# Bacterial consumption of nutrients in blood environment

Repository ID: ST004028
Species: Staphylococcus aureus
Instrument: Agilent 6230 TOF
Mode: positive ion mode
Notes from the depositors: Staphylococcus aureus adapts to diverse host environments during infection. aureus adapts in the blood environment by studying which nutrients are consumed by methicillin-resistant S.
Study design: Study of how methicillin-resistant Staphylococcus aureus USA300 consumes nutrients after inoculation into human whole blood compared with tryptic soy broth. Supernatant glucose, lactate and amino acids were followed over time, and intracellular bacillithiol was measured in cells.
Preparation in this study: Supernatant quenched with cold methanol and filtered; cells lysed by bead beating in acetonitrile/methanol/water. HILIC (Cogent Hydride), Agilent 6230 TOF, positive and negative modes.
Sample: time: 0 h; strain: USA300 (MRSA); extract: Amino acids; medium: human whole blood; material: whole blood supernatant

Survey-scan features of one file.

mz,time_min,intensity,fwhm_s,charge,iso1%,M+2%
453.347,4.59,6.3e4,11,1,33,-
796.529,4.69,1.0e5,41,1,49,-
516.247,4.69,6.7e4,30,1,42,11
780.553,4.73,5.0e5,38,1,46,-
268.108,4.77,9.6e4,12,1,28,-
102.125,4.87,8.1e4,86,1,9,-
174.041,4.87,5.5e4,11,-,-,-
97.005,4.91,1.2e5,119,-,-,-
537.398,4.91,1.0e5,30,-,-,-
134.117,4.94,1.2e5,177,-,-,-
426.361,4.94,5.2e4,12,1,32,23
79.990,4.97,2.0e5,122,-,-,-
138.037,4.97,5.9e4,122,-,-,-
328.144,5.11,7.3e4,14,1,22,-
205.100,5.12,1.4e6,11,1,15,-
207.116,5.12,1.4e6,12,1,16,-
758.572,5.12,8.9e5,20,1,45,-
120.081,5.12,3.4e5,12,-,-,-
246.127,5.12,2.3e5,11,-,-,-
353.125,5.12,1.3e5,24,1,21,-
263.143,5.12,1.3e5,14,1,24,-
243.056,5.12,1.1e5,11,1,14,9
166.088,5.14,5.7e6,12,1,10,1
224.130,5.14,6.3e5,12,1,14,-
134.045,5.14,5.7e5,10,1,5,-
760.584,5.14,3.5e5,18,1,38,10
409.188,5.14,2.5e5,12,1,26,13
175.073,5.14,1.5e5,10,-,-,-
188.073,5.14,1.2e5,10,-,-,-
810.601,5.14,9.5e4,18,1,48,29
680.491,5.14,6.0e4,11,1,46,18
786.601,5.17,2.0e5,17,1,48,15
192.087,5.17,9.8e4,9,-,-,-
182.083,5.19,1.1e6,11,1,10,1
223.110,5.19,2.7e5,11,-,-,-
240.126,5.19,1.1e5,11,1,18,-
280.144,5.22,7.1e4,13,-,-,-
247.147,5.24,2.3e6,10,1,17,2
723.542,5.24,9.8e4,9,1,44,-
701.562,5.26,8.7e5,11,1,42,-
294.160,5.26,4.3e5,13,1,20,-
191.087,5.26,2.9e5,9,-,-,-
245.189,5.26,1.2e5,25,-,-,-
152.057,5.26,1.2e5,9,-,-,-
729.591,5.26,8.9e4,13,1,47,-
104.053,5.26,8.6e4,7,-,-,-
646.509,5.26,8.4e4,12,1,45,16
192.159,5.26,8.2e4,13,1,12,-
133.032,5.26,6.4e4,9,-,-,-
514.287,5.26,5.7e4,10,1,32,-
132.102,5.27,1.4e7,13,1,8,1
173.130,5.27,4.7e6,12,1,10,1
190.146,5.27,2.0e6,12,1,12,-
86.096,5.27,1.5e6,12,1,6,-
317.102,5.27,7.0e4,4,-,-,-
186.019,5.27,6.1e4,5,-,-,-
725.557,5.27,5.5e4,9,1,45,-
148.062,5.29,2.8e6,8,1,6,81
231.173,5.29,6.7e5,18,-,-,-
703.576,5.29,6.0e5,9,1,39,10
675.545,5.29,2.7e5,7,1,40,12
189.091,5.29,2.4e5,6,-,-,-
130.050,5.29,9.9e4,7,-,-,-
689.560,5.29,9.0e4,8,1,43,11
102.055,5.29,8.3e4,8,-,-,-
84.044,5.29,8.3e4,8,-,-,-
178.143,5.29,6.6e4,10,-,-,-
673.529,5.29,6.4e4,7,1,40,-
376.226,5.31,2.3e5,9,1,24,-
491.288,5.31,1.3e5,9,-,-,-
689.214,5.31,7.7e4,7,1,30,-
492.280,5.31,6.1e4,14,-,-,-
272.200,5.31,5.4e4,18,-,-,-
261.148,5.32,1.8e5,9,-,-,-
524.371,5.32,1.2e5,7,-,-,-
279.138,5.32,1.1e5,6,-,-,-
138.091,5.32,8.2e4,9,-,-,-
310.203,5.32,7.8e4,9,-,-,-
118.086,5.34,3.7e6,6,1,6,-
159.114,5.34,1.1e6,6,1,9,-
229.157,5.34,8.0e5,6,-,-,-
72.080,5.34,5.1e5,6,1,5,-
176.129,5.34,4.7e5,6,-,-,-
215.141,5.34,2.8e5,5,1,14,-
203.141,5.34,1.6e5,7,-,-,-
427.292,5.34,1.6e5,7,1,27,-
286.203,5.34,1.4e5,7,1,23,101
219.136,5.34,1.2e5,7,-,-,-
558.334,5.34,9.7e4,6,1,37,-
513.271,5.34,9.6e4,9,-,-,-
604.306,5.34,9.4e4,6,1,35,-
889.483,5.34,9.0e4,6,1,54,17
360.202,5.34,8.8e4,7,1,25,-
233.153,5.34,7.9e4,5,1,14,-
158.093,5.34,7.3e4,6,-,-,-
217.156,5.34,6.7e4,22,-,-,-
758.412,5.34,6.7e4,5,1,48,-
790.417,5.34,5.7e4,6,-,-,-
473.278,5.34,5.5e4,4,1,35,-
475.240,5.34,5.2e4,5,-,-,-
114.066,5.36,1.3e6,7,1,6,1
120.065,5.36,3.3e5,6,-,-,-
342.224,5.36,3.2e5,4,1,20,-
439.294,5.36,1.9e5,6,1,26,-
385.248,5.36,1.8e5,6,1,24,-
104.070,5.36,1.2e5,6,-,-,-
433.247,5.36,1.1e5,6,1,26,-
172.111,5.36,1.1e5,6,-,-,-
162.079,5.36,9.8e4,91,-,-,-
155.093,5.36,8.1e4,6,-,-,-
161.095,5.36,7.1e4,6,-,-,-
530.302,5.36,7.1e4,6,1,34,-
540.352,5.36,5.5e4,4,1,31,-
177.128,5.36,5.4e4,5,-,-,-
227.128,5.37,7.6e5,5,1,11,-
911.465,5.37,4.4e5,5,1,53,17
407.230,5.37,3.4e5,5,1,22,-
90.054,5.37,3.3e5,6,1,4,-
780.393,5.37,1.7e5,5,1,44,-
580.314,5.37,1.5e5,4,1,35,-
350.208,5.37,1.3e5,4,1,21,-
131.083,5.37,1.3e5,6,-,-,-
421.244,5.37,7.2e4,4,-,-,-
246.164,5.37,7.0e4,4,-,-,-
584.279,5.37,6.7e4,5,-,-,-
812.399,5.37,6.5e4,4,-,-,-
455.231,5.37,6.4e4,5,-,-,-
450.278,5.37,6.2e4,3,-,-,-
218.143,5.37,5.2e4,4,-,-,-
552.283,5.39,1.4e5,5,1,32,-
136.049,5.41,1.1e6,4,1,6,-
249.110,5.41,6.3e5,4,1,11,-
177.077,5.41,4.9e5,4,-,-,-
130.097,5.41,3.3e5,7,-,-,-
243.159,5.41,1.9e5,6,-,-,-
152.023,5.41,1.2e5,5,-,-,-
187.158,5.42,7.8e5,4,1,10,-
101.072,5.42,1.4e5,7,-,-,-
151.126,5.42,7.9e4,6,-,-,-
165.139,5.42,7.3e4,5,-,-,-
74.097,5.44,9.8e6,6,1,5,-
115.123,5.44,5.4e5,6,1,9,-
132.138,5.44,2.4e5,5,1,10,-
150.129,5.44,2.1e5,5,-,-,-
218.081,5.44,6.0e4,5,-,-,-
178.126,5.46,1.8e5,15,-,-,-
102.128,5.47,2.1e5,32,1,7,-
122.092,5.49,8.7e5,4,1,8,-
566.892,5.59,5.7e4,86,1,10,-
163.087,5.64,3.1e5,217,1,9,-
226.954,5.64,2.3e5,104,-,-,-
146.070,5.64,2.1e5,217,-,-,-
180.102,5.64,1.5e5,217,-,-,-
362.930,5.64,1.0e5,91,1,6,-
430.918,5.64,7.9e4,91,1,8,-
498.905,5.64,6.8e4,90,1,9,-
294.943,5.66,1.0e5,96,-,-,-
199.993,5.67,8.1e4,128,-,-,-
546.356,5.71,1.4e5,15,1,30,7
544.340,5.81,1.1e5,15,1,29,-
542.325,5.91,2.4e5,15,1,31,-
610.312,5.92,7.0e4,15,1,30,-
104.107,5.96,4.5e6,54,-,-,-
518.326,5.96,4.8e5,15,1,27,-
586.312,5.96,1.3e5,15,1,30,-
158.965,6.01,1.4e5,132,-,-,-
546.356,6.07,1.6e5,14,1,28,7
544.340,6.17,1.4e5,14,1,29,-
610.312,6.29,9.8e4,12,1,32,-
116.071,6.29,9.5e4,19,-,-,-
542.325,6.31,3.4e5,13,1,29,-
105.107,6.36,3.8e5,57,-,-,-
518.326,6.37,6.7e5,13,1,27,8
586.312,6.37,1.9e5,13,1,30,7
654.299,6.37,5.8e4,14,1,32,8
173.032,6.56,1.8e5,187,-,-,-
106.046,6.56,1.6e5,214,-,-,-
383.151,6.57,1.4e5,100,1,22,4
105.043,6.61,3.0e6,214,-,-,-
132.004,6.61,2.7e5,194,1,4,-
173.074,6.61,5.9e4,31,-,-,-
190.048,6.64,1.8e5,181,-,-,-
149.020,6.66,1.1e5,192,-,-,-
65.019,6.66,5.3e4,212,-,-,-
701.496,6.71,7.6e5,16,1,42,10
90.977,6.72,3.8e5,191,-,-,-
204.126,6.87,7.1e4,53,-,-,-
769.482,7.09,7.0e4,14,1,41,-
701.496,7.11,7.4e5,14,1,41,10
717.469,7.12,1.6e5,14,1,41,17
116.071,7.17,1.7e5,15,-,-,-
242.929,7.34,6.8e4,124,-,-,-
147.078,7.66,5.6e4,21,-,-,-
200.072,7.84,1.5e5,33,1,9,8
184.097,7.84,5.5e4,56,-,-,-
162.115,7.91,6.1e5,64,-,-,-
257.152,8.16,1.4e5,15,-,-,-
273.127,8.16,1.0e5,14,1,13,9
156.045,8.17,1.5e6,24,1,7,8
140.071,8.17,5.2e5,22,1,6,-
118.088,8.17,4.1e5,21,-,-,-
181.100,8.17,9.8e4,22,-,-,-
177.138,8.21,1.1e5,26,1,11,-
204.127,8.22,8.4e4,35,-,-,-
174.941,8.27,6.1e4,129,-,-,-
160.136,8.37,6.3e4,97,1,11,-
106.952,8.42,1.7e5,113,-,-,-
141.115,8.42,7.5e4,70,-,-,-
146.117,8.44,7.9e4,85,-,-,-
147.979,8.47,1.2e5,115,-,-,-
82.034,8.47,5.2e4,221,-,-,-
122.059,8.49,2.8e6,214,-,-,-
64.017,8.54,2.1e6,213,-,-,-
139.075,8.54,6.4e5,214,-,-,-
123.062,8.54,1.8e5,214,-,-,-
60.057,8.61,9.0e4,71,-,-,-
164.995,8.61,5.5e4,117,-,-,-
81.032,8.66,1.1e6,214,-,-,-
254.166,8.71,4.1e5,26,-,-,-
156.046,8.90,2.2e6,18,1,6,7
118.089,8.90,9.0e5,13,-,-,-
140.072,8.90,5.2e5,14,1,6,-
257.153,8.90,3.1e5,9,1,11,-
177.139,8.90,1.6e5,16,-,-,-
181.101,8.90,9.9e4,14,-,-,-
119.103,8.90,7.5e4,9,1,11,-
273.127,8.92,3.8e5,11,1,12,9
191.180,8.94,1.1e5,14,1,12,-
371.248,8.95,1.2e6,18,1,21,4
130.161,8.97,1.3e6,110,-,-,-
483.321,9.00,1.1e5,14,2,56,-
117.097,9.02,2.4e5,55,-,-,-
399.127,9.07,1.2e5,114,-,-,-
399.130,9.10,1.3e5,113,-,-,-
141.120,9.17,5.9e4,54,1,12,-
229.164,9.19,7.9e4,21,-,-,-
190.920,9.19,6.2e4,58,-,-,-
122.920,9.27,3.1e5,43,1,2,15
106.946,9.27,1.3e5,49,-,-,-
190.909,9.27,6.0e4,49,-,-,-
122.931,9.30,3.0e5,54,-,-,-
491.300,9.37,2.5e5,18,2,60,-
943.635,9.37,1.4e5,13,1,55,24
483.313,9.37,8.7e4,18,2,58,-
491.309,9.39,2.6e5,16,2,55,-
162.121,9.45,1.3e6,25,-,-,-
200.077,9.45,6.9e5,25,1,8,8
162.110,9.47,1.4e6,25,-,-,-
200.066,9.47,7.1e5,25,1,9,8
415.268,9.47,2.8e5,31,-,-,-
415.278,9.50,2.7e5,27,1,23,5
416.271,9.52,6.1e4,31,-,-,-
80.997,9.55,9.4e4,122,-,-,-
367.237,9.57,1.0e5,49,-,-,-
98.999,9.64,1.7e5,49,-,-,-
79.994,9.67,3.4e6,124,-,-,-
97.010,9.67,2.2e6,125,1,4,-
138.037,9.67,6.1e5,128,1,7,-
155.053,9.67,1.8e5,130,-,-,-
273.085,9.67,1.7e5,34,1,14,10
97.001,9.69,2.2e6,49,-,-,-
121.044,9.69,6.6e5,49,-,-,-
273.074,9.69,1.7e5,34,1,14,9
235.118,9.69,8.0e4,37,1,15,6
81.992,9.70,2.7e5,124,-,-,-
99.008,9.72,1.7e5,125,-,-,-
160.141,9.72,1.3e5,30,1,11,-
79.986,9.74,3.5e6,49,-,-,-
121.011,9.74,4.5e5,49,-,-,-
81.984,9.74,2.7e5,49,-,-,-
155.044,9.74,1.9e5,49,-,-,-
160.130,9.74,1.3e5,31,1,10,-
98.004,9.74,8.5e4,49,-,-,-
121.020,9.75,4.4e5,128,-,-,-
74.093,9.79,4.8e6,49,-,-,-
138.028,9.79,6.4e5,49,-,-,-
255.163,9.79,1.1e5,49,-,-,-
80.988,9.79,9.2e4,49,-,-,-
146.123,9.82,1.7e5,22,-,-,-
254.160,9.84,7.2e5,49,-,-,-
146.113,9.84,1.8e5,24,-,-,-
101.067,9.89,2.5e5,49,-,-,-
132.135,9.89,7.2e4,49,-,-,-
60.051,9.94,1.5e5,46,-,-,-
229.162,10.05,9.3e4,22,-,-,-
241.038,10.10,9.3e4,16,-,-,-
254.170,10.15,7.7e5,91,1,14,-
106.115,10.40,5.5e4,31,-,-,-
102.132,10.45,1.7e5,15,-,-,-
106.112,10.47,5.7e4,52,-,-,-
241.036,10.49,1.7e5,12,1,10,10
121.055,10.50,5.8e5,15,-,-,-
241.040,10.50,1.7e5,15,1,10,-
60.083,10.50,1.3e5,15,-,-,-
134.124,10.55,5.3e4,15,-,-,-
273.082,10.70,2.4e5,17,1,14,9
235.126,10.70,1.7e5,16,1,15,3
257.108,10.70,1.6e5,15,1,15,-
298.135,10.72,5.2e4,16,1,22,-
74.099,10.75,6.0e6,190,-,-,-
115.125,10.75,1.9e5,185,-,-,-
75.102,10.80,3.1e5,190,-,-,-
226.161,10.89,7.6e4,11,1,18,-
141.115,10.94,5.4e4,32,-,-,-
102.128,11.09,1.8e5,148,-,-,-
207.210,11.15,1.1e5,7,1,14,-
243.187,11.15,6.3e4,9,1,19,34
104.109,11.17,1.8e7,17,1,8,1
258.115,11.17,1.1e5,7,-,-,-
280.098,11.17,7.8e4,7,-,-,-
60.080,11.19,2.3e5,74,-,-,-
152.119,11.25,5.4e4,20,-,-,-
132.142,11.30,1.0e5,183,-,-,-
296.072,11.37,5.5e5,6,1,8,8
280.098,11.37,3.8e5,6,1,10,-
258.115,11.37,1.5e5,7,-,-,-
537.200,11.37,8.4e4,5,1,20,-
297.075,11.37,5.2e4,6,-,-,-
348.085,11.37,5.1e4,6,-,-,-
258.117,11.39,1.3e5,9,-,-,-
94.066,11.42,1.6e5,19,-,-,-
190.050,11.42,7.0e4,78,-,-,-
213.128,11.42,5.7e4,9,1,15,-
94.069,11.44,1.6e5,15,-,-,-
173.033,11.44,6.6e4,77,-,-,-
171.191,11.44,5.2e4,21,1,13,-
199.114,11.45,8.4e4,7,-,-,-
101.075,11.49,3.3e5,189,-,-,-
118.097,11.49,1.8e5,18,-,-,-
141.116,11.49,1.7e5,35,-,-,-
90.978,11.49,1.4e5,79,-,-,-
132.005,11.49,9.3e4,81,1,6,-
90.091,11.49,5.2e4,81,-,-,-
83.061,11.50,5.9e4,109,-,-,-
247.165,11.50,5.2e4,7,1,15,-
171.190,11.50,5.2e4,191,1,16,-
130.163,11.52,1.6e6,190,1,11,-
131.118,11.52,9.5e4,33,-,-,-
87.093,11.52,6.4e4,139,-,-,-
229.157,11.67,1.3e5,21,-,-,-
194.121,11.69,5.5e4,57,-,-,-
178.061,11.70,1.6e5,12,-,-,-
156.079,11.72,2.0e6,13,1,8,-
110.070,11.72,8.7e4,12,-,-,-
134.111,11.74,1.2e5,6,-,-,-
292.202,11.77,6.9e4,10,-,-,-
349.235,11.79,4.5e5,6,1,17,3
197.107,11.79,1.9e5,14,1,10,-
371.218,11.79,1.3e5,12,1,17,-
213.079,11.79,1.0e5,15,-,-,-
133.098,11.84,2.6e6,7,-,-,-
116.071,11.84,3.3e5,8,-,-,-
134.107,11.84,1.9e5,4,-,-,-
70.066,11.84,1.6e5,13,-,-,-
115.086,11.85,5.2e4,7,-,-,-
175.121,11.89,8.9e6,15,1,8,1
131.112,11.89,6.4e4,6,-,-,-
365.192,11.90,5.9e4,12,1,18,-
94.065,11.92,2.2e5,12,1,8,-
147.114,11.99,1.3e7,14,1,8,-
130.087,11.99,7.1e5,13,-,-,-
84.081,11.99,6.8e5,16,1,7,-
527.256,11.99,1.5e5,8,1,23,6
359.169,11.99,1.1e5,8,1,18,-
191.079,11.99,8.0e4,15,-,-,-
695.341,11.99,7.6e4,8,1,33,-
337.186,11.99,7.1e4,8,-,-,-
516.261,11.99,5.9e4,8,2,38,-
149.129,12.00,2.7e5,35,1,12,-
315.204,12.00,1.6e5,7,1,17,-
169.096,12.00,1.2e5,15,-,-,-
129.103,12.00,8.1e4,45,-,-,-
131.107,12.00,6.5e4,6,-,-,-
189.137,12.02,3.5e5,7,1,10,6
170.095,12.04,4.0e5,7,1,10,-
121.117,12.04,6.4e4,36,-,-,-
161.131,12.07,1.6e5,5,-,-,-
203.153,12.09,4.1e5,5,1,11,-
143.120,12.09,5.6e4,79,-,-,-
197.117,12.09,5.2e4,18,-,-,-
383.153,12.10,6.0e4,154,1,24,-
131.112,12.14,5.8e4,8,-,-,-
227.115,12.15,1.2e5,8,-,-,-
89.508,12.15,7.0e4,11,-,-,-
110.021,12.17,1.3e5,11,-,-,-
269.164,12.20,1.4e5,13,-,-,-
112.061,12.20,1.2e5,38,-,-,-
263.639,12.20,5.6e4,7,2,35,-
185.068,12.22,2.9e5,39,-,-,-
231.108,12.22,7.8e4,39,1,27,26
243.105,12.24,1.9e5,43,-,-,-
168.053,12.24,1.2e5,38,-,-,-
374.694,12.32,6.1e4,8,2,49,-
226.094,12.34,1.5e5,39,-,-,-
127.029,12.34,1.1e5,37,-,-,-
245.118,12.34,7.8e4,35,-,-,-
214.095,12.34,6.5e4,38,-,-,-
315.028,12.34,6.5e4,31,-,-,-
228.104,12.34,6.2e4,8,-,-,-
187.074,12.34,6.1e4,38,-,-,-
